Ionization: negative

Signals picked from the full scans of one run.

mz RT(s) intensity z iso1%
535.316 316 8.1e0 - -
414.083 317 2.8e1 - -
577.150 317 1.4e1 - -
103.918 317 1.1e1 - -
981.155 317 6.1e0 - -
676.950 317 3.0e0 - -
562.996 317 3.3e1 - -
578.002 317 1.4e1 - -
610.988 317 8.1e0 - -
183.016 318 1.8e1 - -
518.013 318 1.3e1 - -
677.925 318 8.6e0 - -
577.003 319 3.5e1 - -
583.193 319 3.0e0 - -
457.212 320 6.1e0 - -
102.948 321 2.5e1 - -
146.936 321 1.9e1 - -
551.175 321 4.1e0 - -
468.043 321 1.1e1 - -
178.977 321 8.1e0 - -
100.931 321 7.1e0 - -
118.992 322 7.1e0 - -
123.904 322 4.1e0 - -
206.973 322 2.0e1 - -
757.231 323 1.1e1 1 55
654.148 323 2.4e1 - -
535.283 323 9.1e0 - -
658.222 323 3.0e0 - -
638.170 324 1.1e1 - -
103.921 324 1.6e1 - -
679.140 324 9.1e0 - -
705.233 324 4.1e0 - -
162.978 325 1.3e1 - -
145.929 325 7.1e0 - -
579.327 325 4.7e0 - -
179.106 325 1.9e1 - -
600.037 325 4.1e0 - -
229.015 326 6.1e0 - -
691.094 326 2.7e1 - -
183.013 326 2.0e1 - -
501.151 326 1.8e1 - -
134.986 326 1.0e1 - -
737.106 326 1.0e1 - -
535.305 327 1.4e1 - -
173.866 327 6.7e0 - -
386.108 327 9.1e0 - -
692.092 328 9.1e0 - -
349.098 328 6.1e0 - -
127.872 328 4.4e0 - -
387.142 329 1.8e1 - -
146.936 331 1.4e1 - -
133.012 331 8.1e0 - -
190.929 331 7.1e0 - -
734.246 331 4.6e0 - -
535.297 331 1.4e1 - -
791.273 332 9.7e0 - -
659.308 332 9.1e0 - -
217.854 332 8.1e0 - -
135.902 334 5.1e0 - -
125.871 334 1.3e1 - -
134.988 334 1.2e1 - -
123.902 334 5.1e0 - -
162.983 335 1.4e1 - -
178.977 335 1.3e1 - -
757.215 335 8.1e0 - -
117.929 336 1.1e1 - -
624.190 336 1.6e1 - -
118.993 337 9.1e0 - -
102.945 337 1.6e1 - -
123.907 338 5.7e0 - -
115.923 340 1.9e1 - -
134.984 340 1.1e1 - -
486.086 340 9.1e0 - -
173.869 340 8.1e0 - -
247.059 340 1.8e1 - -
103.923 341 1.5e1 - -
112.984 341 1.1e1 - -
492.105 341 3.5e1 1 31
523.336 341 9.1e0 - -
677.141 342 1.8e1 - -
522.344 342 3.0e0 - -
127.868 342 9.4e0 - -
125.928 342 4.1e0 - -
543.169 343 1.6e1 - -
100.931 343 1.2e1 - -
118.990 343 5.1e0 - -
172.872 343 4.1e0 - -
521.130 344 3.3e1 - -
510.093 344 2.3e1 - -
101.940 344 7.0e0 - -
554.099 344 1.2e1 - -
367.099 345 3.2e1 - -
521.338 345 1.2e1 - -
100.934 345 8.1e0 - -
102.948 346 2.6e1 - -
681.189 346 1.2e1 - -
145.928 346 1.6e1 - -
663.259 346 1.1e1 - -
162.977 346 1.1e1 - -
737.093 347 2.1e1 - -
716.031 347 1.0e1 - -
114.933 347 6.1e0 - -
135.893 347 4.1e0 - -
118.990 348 8.1e0 - -
103.921 348 1.1e1 - -
183.016 349 1.5e1 - -
522.335 349 5.1e0 - -
134.993 349 1.1e1 - -
144.926 349 5.1e0 - -
215.861 350 4.1e0 - -
179.101 351 1.0e1 - -
127.865 351 7.1e0 - -
571.101 351 4.1e0 - -
179.109 353 1.0e1 - -
114.934 354 1.0e1 - -
102.951 354 2.3e1 - -
183.011 354 1.5e1 - -
619.217 354 1.3e1 - -
162.981 355 1.5e1 - -
535.312 355 4.1e0 - -
522.329 355 7.5e0 - -
117.919 355 6.1e0 - -
125.876 356 1.8e1 - -
127.875 356 7.1e0 - -
102.947 357 2.2e1 - -
661.251 357 1.4e1 - -
466.191 357 9.6e0 - -
134.896 358 5.6e0 - -
183.006 359 1.1e1 - -
519.322 359 2.1e1 - -
993.180 359 2.0e1 - -
336.035 359 1.5e1 - -
134.891 359 5.1e0 - -
496.091 360 3.3e1 - -
532.026 360 3.3e1 - -
548.035 360 3.3e1 - -
977.184 360 3.0e1 - -
474.097 360 2.0e1 - -
601.260 360 1.2e1 - -
1012.110 360 1.1e1 - -
573.273 360 2.8e1 - -
534.032 360 2.3e1 - -
558.049 360 1.3e1 - -
678.957 360 4.1e0 - -
481.107 361 2.7e1 - -
544.097 361 2.5e1 - -
600.968 361 1.6e1 - -
1010.126 361 1.5e1 - -
979.178 361 1.5e1 - -
549.019 361 1.4e1 - -
594.014 361 9.1e0 - -
1060.102 361 8.1e0 - -
496.102 361 2.6e1 - -
152.897 361 2.4e1 - -
477.650 361 1.8e1 - -
371.116 361 1.3e1 - -
145.932 361 1.0e1 - -
449.057 362 1.9e1 - -
1112.392 362 1.1e1 - -
574.279 362 9.1e0 - -
1028.124 362 8.1e0 - -
592.166 363 2.4e1 - -
146.934 363 1.1e1 - -
574.024 363 9.9e0 - -
478.558 363 9.1e0 - -
497.091 363 8.1e0 - -
115.920 364 2.3e1 - -
579.046 364 1.1e1 - -
103.921 366 1.7e1 - -
593.167 366 1.1e1 - -
134.892 366 8.1e0 - -
519.314 367 1.4e1 - -
178.979 367 1.2e1 - -
127.873 367 1.0e1 - -
125.908 367 4.2e0 - -
117.928 368 1.8e1 - -
100.935 369 1.1e1 - -
134.982 369 8.1e0 - -
125.868 370 1.2e1 - -
171.101 370 8.1e0 - -
122.889 370 3.0e0 - -
551.171 370 3.0e1 - -
183.014 371 1.7e1 - -
112.981 371 4.5e0 - -
691.078 371 4.1e0 - -
146.942 371 1.6e1 - -
491.147 371 1.0e1 - -
115.923 374 1.9e1 - -
125.873 374 1.5e1 - -
134.895 374 7.1e0 - -
206.974 374 1.9e1 - -
127.872 374 1.4e1 - -
183.010 375 1.6e1 - -
172.872 375 6.8e0 - -
633.236 375 6.1e0 - -
218.866 375 1.1e1 - -
519.313 376 3.5e1 1 26
146.933 377 1.2e1 - -
170.876 379 5.1e0 - -
105.932 379 4.1e0 - -
